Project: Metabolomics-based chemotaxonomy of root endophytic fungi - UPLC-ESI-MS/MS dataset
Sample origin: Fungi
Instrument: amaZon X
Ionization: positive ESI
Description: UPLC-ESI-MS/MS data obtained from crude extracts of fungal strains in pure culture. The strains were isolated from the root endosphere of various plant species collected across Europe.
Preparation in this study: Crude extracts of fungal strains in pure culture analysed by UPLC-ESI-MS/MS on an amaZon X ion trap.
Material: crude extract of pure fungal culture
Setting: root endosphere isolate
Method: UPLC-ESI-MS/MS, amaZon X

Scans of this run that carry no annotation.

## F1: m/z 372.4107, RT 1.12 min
      Mass  Intensity
---------------------
  354.1196        100
  336.1191         65
  210.0920         50
  282.1184         35
  355.0737         28
  234.0929         27
  337.1181         21
  318.1562         10
  264.1253          8
  192.1389          7
  356.1667          7
  211.0987          7
  283.0962          7
  164.0921          5
  147.0271          5
  276.0852          5
  306.1318          4
  195.0855          4
  270.0532          4
  193.2347          4
  174.0514          4
  353.0924          3
  128.9877          3
  206.1006          3
  252.0997          3
  258.1896          3
  196.0826          3
  288.2108          3
  204.0979          3
  275.0936          3
  216.0456          3
  318.9829          3
  294.0880          2
  232.0889          2
  258.8624          2
  135.9341          2

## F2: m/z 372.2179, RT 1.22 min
      Mass  Intensity
---------------------
  354.1426        100
  336.0977         61
  355.1323         49
  234.1683         35
  210.0844         34
  282.1149         27
  318.2063         15
  195.1522         13
  146.9877         10
  164.1431          9
  270.0290          8
  337.1183          8
  352.2189          7
  256.0385          6
  353.1861          6
  235.1285          6
  204.1310          6
  211.1051          5
  356.1016          5
  258.9782          5
  216.1145          5
  192.0305          5
  241.9967          5
  306.1457          5
  324.2513          4
  252.1645          4
  264.1109          4
  289.1245          4
  328.2085          4
  276.7722          4
  129.0840          4
  356.9834          4
  135.0072          4
  262.0464          4
  354.7037          4
  121.0817          4

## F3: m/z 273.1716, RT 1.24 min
      Mass  Intensity
---------------------
  144.0536        100
  256.0752         36
  255.1082         35
  143.0287         10
  159.0748          9
  245.0582          8
  175.0630          7
  145.0793          5
  253.0722          5
  257.1705          5
  227.9704          5
  254.0517          4
  187.0226          4
  199.0971          4
  240.0948          4
  244.0490          3
  258.0291          3
  232.1500          3
  251.7514          3
  117.0739          3
  208.0871          2
  186.0340          2
  212.8168          2
  211.9992          2
  161.1120          2
  227.1253          2
  226.0130          2
  147.0072          2
  173.0218          2
  174.2090          2
  162.9890          2
  156.9593          2
  154.1362          2
  247.9281          1
  185.0531          1
  233.9619          1

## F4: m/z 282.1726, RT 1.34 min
      Mass  Intensity
---------------------
  247.2099        100
  265.1633         93
  149.1322         54
  266.2346         18
  135.1014         14
  163.1277         14
  264.0876         12
  191.2097         12
  111.0619         11
  121.0724         11
  212.1516         10
  165.1652          9
  194.9604          8
  184.1864          8
  263.2177          8
  181.0882          7
  245.1114          7
  123.1440          6
  156.0844          6
  147.0433          6
  248.2533          6
  262.9792          6
  262.1847          5
  209.0969          5
  219.2265          5
  125.0650          4
  151.1978          4
  137.0524          4
  170.0917          4
  127.1378          4
  246.2369          4
  220.0267          4
  238.0536          4
  100.0246          3
  183.0953          3
  138.1445          3

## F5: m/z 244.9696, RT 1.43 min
      Mass  Intensity
---------------------
  120.1048        100
  186.2176         97
  217.0547         78
  187.1310         22
  215.0572         20
  197.0704         17
  208.9983         13
  165.8656         12
  173.0927         10
  216.1167         10
  144.1824          9
  226.0519          8
  228.0867          8
  153.0843          7
  230.9463          7
  189.0264          7
  220.8898          6
  145.0529          5
  187.8040          5
  225.0240          4
  226.8347          4
  103.0498          4
  200.1180          4
  175.0909          3
  227.1173          3
  130.9683          3
  131.1190          2
  184.9006          2
  219.8326          2

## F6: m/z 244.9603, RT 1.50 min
      Mass  Intensity
---------------------
  120.0823        100
  186.1744         97
  217.0455         65
  225.0316         23
  201.1074         15
  216.0361         13
  131.0696         13
  133.0532          9
  227.0600          9
  144.0089          8
  209.0005          8
  215.8351          7
  228.9801          7
  161.1240          7
  146.0844          7
  228.0473          6
  132.0218          6
  188.8029          5
  172.0844          5
  206.9593          5
  197.0896          4
  226.1028          4
  196.8344          4
  199.0221          4
  242.7307          3
  202.0843          3
  137.0223          3
  200.1777          3
  240.8030          3
  231.9588          3
  179.0396          3
  234.0243          3

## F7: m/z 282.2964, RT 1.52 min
      Mass  Intensity
---------------------
  265.2194        100
  247.2085         97
  263.1244         22
  109.1061         16
  135.1491         15
  177.1126         14
  248.1960         14
  163.0897         13
  149.0824         10
  165.1652         10
  125.1148         10
  191.2139          9
  266.2552          8
  245.1010          7
  137.1432          7
  263.8531          7
  139.0487          7
  123.1418          6
  156.1461          6
  269.7305          6
  170.1331          6
  121.0598          5
  195.0455          5
  137.9919          5
  134.0452          4
  198.1740          4
  107.0929          4
  264.1699          4
  219.2066          4
  151.1535          4
  124.0919          4
  262.2206          4
  226.2147          4
  155.0867          4
  128.0854          4
  153.0754          3

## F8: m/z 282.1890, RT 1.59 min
      Mass  Intensity
---------------------
  247.2110        100
  265.1910         81
  163.1329         14
  123.0916         12
  263.1880         11
  107.1368         11
  149.0782         11
  245.2487         10
  266.1693          9
  177.1076          9
  121.0861          8
  135.1057          7
  191.1795          7
  139.1205          7
  153.1764          7
  137.1161          7
  142.0319          6
  198.1338          6
  179.0977          5
  125.1070          5
  170.1515          5
  195.1664          5
  265.9212          4
  165.1566          4
  128.1651          4
  156.0754          4
  134.0471          3
  223.0478          3
  155.1756          3
  226.2291          3
  105.0807          3
  230.0536          3
  194.8742          3
  264.0373          3
  218.9772          3
  209.1076          3

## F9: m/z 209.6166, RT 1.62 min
      Mass  Intensity
---------------------
  190.9830        100
  158.9711         66
  163.0310         49
  133.1127         37
  137.1158         34
  166.9955         33
  179.1781         28
  189.9282         25
  176.9269         10
  123.0518          9
  133.8940          8
  184.8670          8
  149.0829          6
  150.1727          4
  105.0482          4
  191.8607          4

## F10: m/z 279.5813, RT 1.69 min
      Mass  Intensity
---------------------
  264.1006        100
  157.0285         51
  171.0251         46
  245.2242         26
  170.0390         14
  221.0549         13
  157.1178         12
  135.0634         10
  262.1466         10
  263.2010         10
  261.0568          9
  172.0103          9
  233.9630          9
  250.0544          8
  158.0841          7
  190.2311          7
  265.0439          7
  261.2754          7
  121.0745          6
  235.9422          6
  105.1085          6
  244.1469          6
  176.9906          5
  167.1251          5
  149.1165          5
  209.0604          5
  247.8347          5
  191.0843          4
  173.1152          4
  269.1194          4
  191.9908          4
  229.9904          4
  109.0518          4
  198.0304          4
  260.8123          4
  261.8970          3

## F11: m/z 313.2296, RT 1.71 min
      Mass  Intensity
---------------------
  270.9903        100
  123.1363         66
  296.0632         58
  237.0802         55
  117.0976         40
  257.3028         39
  147.0607         39
  201.0507         32
  149.1335         32
  307.1801         31
  177.1444         30
  295.0469         30
  234.8657         30
  237.2556         29
  283.9940         28
  253.9913         28
  168.1335         28
  269.9434         27
  135.0434         27
  163.0372         26
  253.1115         25
  311.0262         24
  219.1782         24
  271.2394         23
  291.6785         22
  101.0285         22
  241.2409         22
  297.1732         21
  137.1090         20
  255.1998         18

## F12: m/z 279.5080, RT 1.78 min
      Mass  Intensity
---------------------
  264.0594        100
  157.0460         84
  171.0157         52
  149.0745         24
  234.0426         23
  170.0466         19
  171.9859         17
  263.1628         16
  188.9485         15
  219.1679         13
  220.1406         12
  260.9611          9
  166.9959          9
  245.1555          9
  109.0506          8
  265.1077          8
  244.8970          7
  237.0640          7
  107.0052          7
  256.8345          7
  191.1481          7
  220.9961          7
  137.1650          7
  175.1181          6
  179.1939          6
  177.0305          6
  208.1032          6
  184.1152          6
  230.0222          6
  264.7727          6
  181.9929          6
  275.2409          6
  121.1147          5
  150.1155          5
  262.0194          5
  208.2613          5
